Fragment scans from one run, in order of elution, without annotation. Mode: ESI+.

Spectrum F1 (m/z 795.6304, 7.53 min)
<peaks>
612.567 <11%>
736.557 <24%>
795.628 <100%>
</peaks>

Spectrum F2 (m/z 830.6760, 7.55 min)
<peaks>
184.073 <20%>
185.076 <1%>
770.592 <2%>
772.617 <100%>
</peaks>

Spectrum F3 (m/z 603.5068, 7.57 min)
<peaks>
59.063 <35%>
217.012 <2%>
253.196 <3%>
263.258 <1%>
303.154 <4%>
321.158 <6%>
323.178 <3%>
543.414 <4%>
603.514 <100%>
</peaks>

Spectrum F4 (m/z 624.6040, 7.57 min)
<peaks>
59.063 <21%>
137.131 <2%>
195.036 <1%>
325.270 <5%>
326.278 <7%>
327.259 <12%>
327.280 <7%>
353.279 <3%>
371.051 <4%>
381.299 <4%>
430.109 <1%>
435.346 <9%>
463.359 <4%>
548.548 <14%>
589.508 <46%>
607.520 <5%>
624.603 <100%>
</peaks>

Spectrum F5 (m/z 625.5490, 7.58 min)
<peaks>
59.063 <37%>
195.036 <2%>
237.087 <8%>
263.239 <1%>
328.258 <2%>
431.106 <3%>
497.395 <1%>
520.450 <1%>
553.445 <2%>
625.546 <100%>
</peaks>

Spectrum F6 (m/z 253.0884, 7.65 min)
<peaks>
59.063 <33%>
88.940 <3%>
114.955 <2%>
116.968 <67%>
134.979 <7%>
152.993 <2%>
195.037 <100%>
253.089 <18%>
</peaks>

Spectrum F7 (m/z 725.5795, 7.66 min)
<peaks>
59.060 <2%>
59.067 <2%>
311.297 <5%>
552.331 <6%>
608.373 <10%>
652.420 <56%>
664.436 <14%>
664.452 <4%>
665.458 <100%>
667.229 <18%>
708.455 <7%>
708.503 <18%>
725.575 <54%>
</peaks>

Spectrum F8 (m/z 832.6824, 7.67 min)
<peaks>
125.000 <3%>
184.074 <37%>
264.269 <4%>
517.852 <8%>
611.559 <2%>
612.602 <27%>
630.617 <27%>
631.627 <6%>
649.506 <3%>
736.608 <11%>
774.634 <100%>
787.683 <3%>
792.558 <6%>
795.664 <7%>
803.104 <22%>
803.630 <5%>
813.675 <20%>
813.713 <4%>
830.002 <14%>
</peaks>

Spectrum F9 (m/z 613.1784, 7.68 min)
<peaks>
149.046 <4%>
221.082 <4%>
222.083 <6%>
223.083 <3%>
266.989 <9%>
269.003 <4%>
282.051 <8%>
283.052 <7%>
284.055 <3%>
313.273 <4%>
314.278 <3%>
338.287 <4%>
355.069 <9%>
356.067 <17%>
357.068 <21%>
358.068 <12%>
402.978 <4%>
403.984 <4%>
418.025 <3%>
577.501 <19%>
578.515 <5%>
613.180 <100%>
</peaks>

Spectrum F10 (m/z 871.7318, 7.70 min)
<peaks>
184.074 <17%>
795.662 <1%>
813.679 <100%>
871.733 <13%>
</peaks>

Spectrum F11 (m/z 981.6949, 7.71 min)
<peaks>
184.073 <13%>
787.663 <100%>
981.687 <22%>
</peaks>

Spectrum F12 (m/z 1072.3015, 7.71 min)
<peaks>
221.084 <6%>
223.063 <5%>
266.999 <6%>
281.051 <19%>
297.083 <7%>
299.061 <5%>
341.017 <19%>
355.069 <54%>
359.027 <5%>
371.100 <63%>
415.035 <6%>
429.087 <48%>
445.119 <56%>
503.106 <31%>
519.137 <14%>
577.124 <9%>
799.177 <4%>
815.208 <4%>
1021.229 <6%>
1037.263 <53%>
1068.851 <4%>
1072.297 <100%>
</peaks>

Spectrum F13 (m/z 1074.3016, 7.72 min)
<peaks>
281.051 <14%>
341.017 <13%>
342.019 <6%>
343.016 <6%>
355.069 <41%>
356.070 <23%>
357.068 <23%>
371.101 <45%>
372.102 <25%>
373.099 <24%>
429.087 <30%>
430.089 <18%>
431.086 <20%>
445.119 <31%>
446.121 <19%>
447.118 <22%>
503.107 <14%>
504.108 <9%>
505.105 <13%>
1023.231 <6%>
1039.265 <53%>
1074.298 <100%>
</peaks>

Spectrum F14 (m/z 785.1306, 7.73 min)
<peaks>
125.003 <13%>
184.077 <100%>
185.077 <21%>
406.798 <31%>
643.587 <39%>
781.557 <11%>
</peaks>

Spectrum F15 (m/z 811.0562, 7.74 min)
<peaks>
626.579 <9%>
627.586 <55%>
750.569 <9%>
751.575 <100%>
751.741 <2%>
808.044 <3%>
</peaks>

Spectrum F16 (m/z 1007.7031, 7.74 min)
<peaks>
184.074 <11%>
795.673 <1%>
813.681 <100%>
1007.708 <23%>
</peaks>

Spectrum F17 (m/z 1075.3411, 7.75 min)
<peaks>
281.051 <18%>
341.018 <16%>
355.070 <60%>
356.071 <49%>
357.068 <41%>
358.068 <16%>
371.101 <59%>
372.102 <47%>
373.099 <40%>
374.099 <16%>
429.088 <33%>
430.089 <35%>
431.086 <32%>
432.087 <17%>
445.119 <33%>
446.120 <34%>
447.117 <31%>
448.118 <17%>
503.105 <13%>
504.107 <17%>
505.103 <16%>
1040.263 <100%>
</peaks>

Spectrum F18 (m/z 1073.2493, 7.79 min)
<peaks>
221.085 <6%>
266.998 <6%>
281.050 <22%>
282.051 <9%>
297.081 <7%>
341.017 <22%>
342.017 <10%>
355.069 <91%>
356.069 <49%>
371.100 <90%>
372.101 <51%>
429.087 <57%>
430.088 <39%>
445.117 <58%>
446.119 <45%>
503.105 <22%>
504.106 <22%>
519.138 <11%>
520.137 <10%>
578.125 <8%>
1022.230 <7%>
1038.265 <100%>
</peaks>

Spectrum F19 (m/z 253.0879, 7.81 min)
<peaks>
59.064 <35%>
88.939 <4%>
110.943 <2%>
114.955 <4%>
116.969 <69%>
134.978 <3%>
152.992 <4%>
159.016 <1%>
195.036 <100%>
253.091 <10%>
</peaks>

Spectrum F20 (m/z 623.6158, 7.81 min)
<peaks>
59.064 <10%>
195.037 <4%>
588.517 <11%>
606.504 <2%>
623.617 <100%>
</peaks>

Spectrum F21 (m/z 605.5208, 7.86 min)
<peaks>
59.064 <16%>
147.025 <2%>
199.157 <1%>
215.149 <4%>
217.017 <21%>
223.055 <1%>
271.199 <4%>
279.110 <18%>
335.163 <2%>
335.176 <8%>
411.039 <14%>
411.059 <6%>
493.170 <2%>
493.214 <4%>
513.394 <4%>
541.436 <3%>
549.253 <1%>
605.521 <100%>
</peaks>

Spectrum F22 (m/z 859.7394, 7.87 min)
<peaks>
184.073 <18%>
756.564 <1%>
801.597 <1%>
801.679 <100%>
859.731 <16%>
</peaks>

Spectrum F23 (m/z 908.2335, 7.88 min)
<peaks>
207.031 <1%>
223.063 <4%>
266.999 <4%>
281.051 <12%>
285.010 <1%>
297.082 <5%>
299.061 <4%>
341.018 <12%>
355.070 <41%>
359.029 <2%>
371.101 <48%>
373.080 <1%>
415.036 <2%>
429.088 <22%>
445.119 <33%>
447.098 <1%>
503.105 <5%>
519.136 <7%>
521.115 <2%>
593.161 <1%>
905.317 <1%>
908.233 <100%>
</peaks>

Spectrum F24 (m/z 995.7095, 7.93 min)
<peaks>
184.073 <12%>
801.680 <100%>
995.707 <25%>
</peaks>

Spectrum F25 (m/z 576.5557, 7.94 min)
<peaks>
59.065 <13%>
89.060 <12%>
133.082 <4%>
576.558 <100%>
</peaks>

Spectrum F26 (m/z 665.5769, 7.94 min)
<peaks>
59.063 <14%>
195.040 <1%>
318.998 <2%>
338.267 <3%>
366.307 <7%>
369.352 <5%>
370.363 <4%>
378.252 <7%>
609.395 <2%>
630.544 <21%>
647.602 <7%>
665.586 <100%>
</peaks>

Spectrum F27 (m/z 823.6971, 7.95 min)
<peaks>
640.597 <52%>
764.589 <100%>
821.019 <3%>
</peaks>

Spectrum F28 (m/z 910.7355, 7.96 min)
<peaks>
184.073 <8%>
223.064 <4%>
266.999 <5%>
281.051 <11%>
282.052 <4%>
283.050 <5%>
341.018 <13%>
343.018 <6%>
355.070 <30%>
356.068 <17%>
357.069 <20%>
371.101 <26%>
372.100 <15%>
373.097 <17%>
429.085 <10%>
430.089 <7%>
431.090 <10%>
445.118 <13%>
446.120 <11%>
447.117 <14%>
852.677 <100%>
910.729 <16%>
</peaks>

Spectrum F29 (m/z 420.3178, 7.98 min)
<peaks>
162.949 <20%>
264.264 <5%>
297.007 <16%>
313.007 <34%>
325.041 <44%>
411.314 <45%>
420.321 <100%>
</peaks>

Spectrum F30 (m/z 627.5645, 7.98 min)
<peaks>
59.063 <28%>
195.036 <2%>
237.084 <3%>
239.000 <1%>
327.241 <7%>
328.289 <3%>
382.294 <3%>
382.311 <1%>
494.411 <4%>
592.514 <2%>
627.567 <100%>
</peaks>

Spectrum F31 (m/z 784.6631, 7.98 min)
<peaks>
184.073 <2%>
236.235 <3%>
252.266 <2%>
264.267 <17%>
282.278 <2%>
340.356 <1%>
574.588 <2%>
586.587 <13%>
588.608 <3%>
604.599 <48%>
622.609 <6%>
643.594 <1%>
766.651 <100%>
784.659 <54%>
</peaks>

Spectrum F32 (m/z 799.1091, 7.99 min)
<peaks>
217.017 <79%>
235.034 <3%>
264.257 <1%>
411.042 <100%>
604.619 <12%>
605.071 <73%>
739.568 <15%>
</peaks>

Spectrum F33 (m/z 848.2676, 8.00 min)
<peaks>
161.097 <2%>
221.081 <3%>
223.067 <1%>
253.087 <2%>
267.002 <3%>
281.052 <8%>
297.083 <3%>
299.064 <2%>
341.019 <6%>
355.068 <25%>
359.026 <3%>
371.101 <30%>
429.085 <15%>
445.117 <22%>
503.109 <1%>
503.122 <1%>
519.129 <5%>
593.158 <3%>
662.606 <1%>
667.153 <2%>
789.661 <2%>
848.265 <100%>
</peaks>

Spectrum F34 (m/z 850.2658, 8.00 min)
<peaks>
184.073 <3%>
281.051 <6%>
341.021 <4%>
355.068 <19%>
356.084 <4%>
357.066 <9%>
371.097 <19%>
372.100 <9%>
373.097 <8%>
429.091 <9%>
430.087 <4%>
445.112 <6%>
505.102 <3%>
519.138 <7%>
666.614 <16%>
667.597 <3%>
765.585 <3%>
790.598 <23%>
791.602 <7%>
791.633 <5%>
823.672 <3%>
850.268 <100%>
</peaks>

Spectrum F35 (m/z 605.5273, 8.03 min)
<peaks>
59.063 <7%>
133.083 <4%>
159.020 <4%>
195.123 <23%>
213.164 <2%>
215.135 <2%>
217.018 <100%>
223.049 <2%>
237.111 <1%>
255.104 <1%>
271.209 <6%>
279.112 <24%>
335.182 <19%>
343.093 <5%>
353.202 <2%>
411.043 <85%>
605.529 <90%>
</peaks>

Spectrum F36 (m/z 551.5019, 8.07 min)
<peaks>
57.071 <1%>
95.090 <1%>
137.131 <1%>
179.101 <4%>
221.236 <1%>
223.149 <1%>
256.262 <3%>
263.151 <1%>
264.166 <2%>
534.455 <25%>
534.517 <1%>
551.499 <100%>
</peaks>

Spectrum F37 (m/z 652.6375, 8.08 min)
<peaks>
59.064 <13%>
59.076 <4%>
264.268 <3%>
337.275 <17%>
353.264 <3%>
355.282 <47%>
379.276 <10%>
379.294 <6%>
407.314 <5%>
435.332 <8%>
463.375 <16%>
491.408 <2%>
519.435 <15%>
547.463 <9%>
547.476 <11%>
575.489 <3%>
576.565 <15%>
617.538 <37%>
617.569 <2%>
634.588 <10%>
634.611 <22%>
652.633 <100%>
</peaks>

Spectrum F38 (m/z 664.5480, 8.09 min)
<peaks>
161.096 <27%>
203.107 <36%>
217.157 <8%>
259.172 <7%>
276.165 <3%>
339.285 <5%>
340.289 <9%>
341.288 <2%>
365.292 <4%>
369.361 <3%>
473.396 <44%>
495.264 <2%>
496.273 <4%>
529.459 <100%>
545.454 <15%>
551.315 <2%>
552.323 <3%>
608.392 <5%>
608.435 <2%>
629.533 <20%>
646.606 <16%>
647.543 <18%>
</peaks>

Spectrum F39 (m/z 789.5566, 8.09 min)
<peaks>
116.970 <4%>
152.989 <1%>
184.073 <6%>
185.074 <3%>
195.036 <100%>
196.040 <1%>
196.054 <1%>
371.358 <2%>
648.622 <3%>
789.560 <16%>
</peaks>

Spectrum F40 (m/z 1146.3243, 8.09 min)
<peaks>
221.085 <5%>
266.999 <5%>
281.052 <15%>
297.083 <6%>
299.062 <4%>
341.018 <14%>
355.070 <40%>
359.029 <4%>
371.101 <46%>
415.036 <5%>
429.088 <42%>
445.119 <44%>
503.107 <24%>
519.138 <13%>
577.125 <7%>
651.145 <4%>
741.191 <4%>
889.231 <4%>
1095.254 <7%>
1111.285 <52%>
1142.630 <5%>
1146.320 <100%>
</peaks>

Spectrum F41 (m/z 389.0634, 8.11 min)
<peaks>
114.955 <1%>
116.967 <33%>
134.979 <4%>
152.988 <2%>
177.024 <1%>
195.036 <100%>
329.009 <3%>
371.055 <20%>
389.066 <9%>
</peaks>

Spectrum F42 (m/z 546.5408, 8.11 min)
<peaks>
89.060 <13%>
95.088 <3%>
133.085 <8%>
151.096 <59%>
195.069 <3%>
203.104 <1%>
347.324 <5%>
529.439 <1%>
529.453 <3%>
546.541 <100%>
</peaks>

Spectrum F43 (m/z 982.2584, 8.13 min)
<peaks>
184.074 <2%>
221.086 <1%>
223.065 <1%>
266.998 <1%>
281.049 <3%>
285.006 <1%>
297.079 <2%>
299.060 <1%>
341.017 <5%>
355.068 <20%>
359.037 <1%>
369.914 <1%>
371.099 <23%>
373.079 <1%>
415.032 <2%>
429.086 <10%>
445.118 <14%>
503.109 <3%>
519.134 <4%>
593.149 <1%>
595.134 <1%>
982.252 <100%>
</peaks>

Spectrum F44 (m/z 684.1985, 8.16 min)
<peaks>
73.049 <1%>
147.066 <2%>
149.045 <1%>
207.032 <3%>
221.085 <7%>
223.064 <1%>
225.044 <2%>
266.999 <3%>
281.051 <5%>
285.010 <1%>
295.103 <2%>
299.062 <1%>
324.987 <1%>
341.019 <25%>
355.070 <19%>
359.029 <4%>
400.986 <3%>
429.089 <41%>
445.118 <1%>
475.005 <1%>
489.055 <2%>
684.202 <100%>
</peaks>

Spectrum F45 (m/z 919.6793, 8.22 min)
<peaks>
654.613 <8%>
778.605 <21%>
837.676 <100%>
839.677 <1%>
919.676 <87%>
</peaks>

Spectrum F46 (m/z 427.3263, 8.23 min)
<peaks>
191.157 <5%>
232.997 <24%>
264.279 <26%>
418.314 <49%>
427.329 <100%>
</peaks>

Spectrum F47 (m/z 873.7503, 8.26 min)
<peaks>
184.073 <20%>
797.691 <2%>
815.697 <100%>
854.678 <1%>
873.750 <17%>
</peaks>

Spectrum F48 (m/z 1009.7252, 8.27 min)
<peaks>
184.073 <12%>
815.697 <100%>
1009.723 <28%>
</peaks>

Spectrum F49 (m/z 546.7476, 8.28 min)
<peaks>
57.077 <1%>
89.062 <2%>
133.085 <2%>
149.063 <2%>
151.101 <1%>
167.063 <3%>
191.109 <3%>
197.225 <2%>
203.111 <4%>
219.110 <3%>
219.173 <7%>
220.106 <4%>
233.153 <3%>
233.191 <4%>
235.168 <7%>
261.148 <9%>
275.165 <6%>
276.171 <38%>
473.395 <6%>
487.457 <5%>
528.509 <4%>
529.460 <100%>
</peaks>

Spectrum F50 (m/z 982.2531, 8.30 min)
<peaks>
221.084 <1%>
223.063 <3%>
266.999 <4%>
281.052 <9%>
285.010 <1%>
297.082 <5%>
299.062 <3%>
341.018 <11%>
355.070 <37%>
359.029 <2%>
371.102 <48%>
373.080 <1%>
415.038 <2%>
429.089 <22%>
445.120 <34%>
503.105 <5%>
519.139 <7%>
521.119 <1%>
593.159 <1%>
595.136 <1%>
979.091 <1%>
982.253 <100%>
</peaks>

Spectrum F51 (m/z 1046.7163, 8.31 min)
<peaks>
184.073 <4%>
266.995 <1%>
281.052 <16%>
341.015 <13%>
355.074 <39%>
371.107 <13%>
373.088 <3%>
429.090 <23%>
445.101 <4%>
445.126 <5%>
837.688 <2%>
851.705 <22%>
852.641 <11%>
852.683 <100%>
864.672 <3%>
984.573 <2%>
986.510 <5%>
986.656 <2%>
994.665 <5%>
1029.115 <5%>
1046.725 <48%>
</peaks>

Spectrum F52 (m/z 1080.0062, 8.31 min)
<peaks>
149.060 <4%>
167.070 <5%>
168.075 <1%>
419.352 <35%>
420.355 <24%>
475.415 <73%>
476.418 <56%>
531.477 <13%>
532.480 <13%>
548.504 <99%>
549.507 <100%>
</peaks>

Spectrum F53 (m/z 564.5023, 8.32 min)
<peaks>
123.045 <30%>
165.056 <100%>
183.068 <19%>
221.119 <24%>
435.346 <65%>
435.368 <14%>
491.398 <15%>
491.420 <49%>
547.313 <8%>
547.327 <4%>
547.473 <27%>
564.497 <79%>
</peaks>

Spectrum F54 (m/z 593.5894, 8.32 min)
<peaks>
59.062 <7%>
116.969 <2%>
195.033 <4%>
195.046 <1%>
309.325 <14%>
310.309 <35%>
327.336 <8%>
593.593 <100%>
</peaks>

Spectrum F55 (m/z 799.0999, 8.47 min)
<peaks>
217.018 <52%>
393.032 <3%>
411.046 <100%>
587.060 <3%>
605.073 <35%>
799.101 <20%>
</peaks>

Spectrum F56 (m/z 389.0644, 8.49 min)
<peaks>
116.969 <27%>
134.978 <4%>
152.991 <2%>
195.036 <100%>
268.947 <2%>
345.022 <1%>
371.054 <17%>
389.064 <7%>
</peaks>

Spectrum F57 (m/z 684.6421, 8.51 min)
<peaks>
59.064 <4%>
95.088 <1%>
207.029 <1%>
221.075 <3%>
264.267 <4%>
280.255 <2%>
282.274 <5%>
341.018 <12%>
369.354 <2%>
400.974 <3%>
429.086 <5%>
429.111 <1%>
602.617 <2%>
630.613 <2%>
643.277 <3%>
648.606 <4%>
648.635 <6%>
666.364 <3%>
666.634 <40%>
666.682 <10%>
667.448 <4%>
684.637 <100%>
</peaks>

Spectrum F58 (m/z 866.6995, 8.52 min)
<peaks>
184.073 <7%>
217.014 <1%>
218.017 <1%>
579.511 <1%>
579.533 <2%>
644.615 <1%>
670.605 <1%>
671.611 <11%>
671.645 <2%>
672.615 <35%>
683.638 <1%>
683.672 <1%>
806.595 <1%>
807.626 <2%>
807.649 <2%>
808.592 <1%>
831.401 <1%>
832.725 <1%>
848.523 <1%>
849.675 <3%>
863.896 <1%>
866.699 <100%>
</peaks>

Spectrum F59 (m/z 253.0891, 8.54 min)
<peaks>
59.063 <36%>
88.937 <3%>
114.953 <3%>
116.968 <66%>
134.980 <6%>
152.990 <3%>
195.036 <100%>
253.090 <12%>
</peaks>

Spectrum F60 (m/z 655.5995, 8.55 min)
<peaks>
59.062 <40%>
253.088 <4%>
264.274 <100%>
355.285 <25%>
356.287 <7%>
381.293 <21%>
382.306 <44%>
384.327 <21%>
550.484 <37%>
597.443 <45%>
620.557 <65%>
637.623 <90%>
</peaks>

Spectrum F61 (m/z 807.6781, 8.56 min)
<peaks>
59.061 <7%>
184.076 <6%>
308.299 <1%>
645.537 <17%>
645.587 <5%>
725.550 <1%>
744.457 <2%>
745.540 <8%>
747.490 <5%>
747.521 <3%>
747.565 <6%>
747.599 <15%>
748.639 <1%>
772.424 <3%>
772.643 <1%>
807.679 <100%>
</peaks>

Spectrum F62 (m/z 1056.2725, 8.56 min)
<peaks>
223.062 <1%>
267.002 <2%>
281.053 <3%>
299.068 <1%>
330.272 <2%>
339.043 <1%>
341.011 <2%>
341.031 <2%>
355.067 <16%>
359.026 <2%>
371.105 <11%>
429.089 <14%>
445.120 <10%>
503.108 <1%>
519.132 <3%>
611.536 <2%>
645.537 <2%>
878.698 <1%>
906.724 <1%>
906.760 <1%>
1038.773 <2%>
1056.274 <100%>
</peaks>

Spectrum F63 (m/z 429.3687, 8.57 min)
<peaks>
59.065 <3%>
85.102 <2%>
116.971 <7%>
149.100 <4%>
163.111 <2%>
165.090 <25%>
177.093 <4%>
189.060 <2%>
193.025 <4%>
195.039 <16%>
205.120 <8%>
235.072 <3%>
310.996 <3%>
329.010 <3%>
346.978 <2%>
370.970 <2%>
371.050 <40%>
371.068 <5%>
412.284 <7%>
429.371 <100%>
</peaks>

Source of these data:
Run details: run type: pooled QC; method: positive ion mode
Title: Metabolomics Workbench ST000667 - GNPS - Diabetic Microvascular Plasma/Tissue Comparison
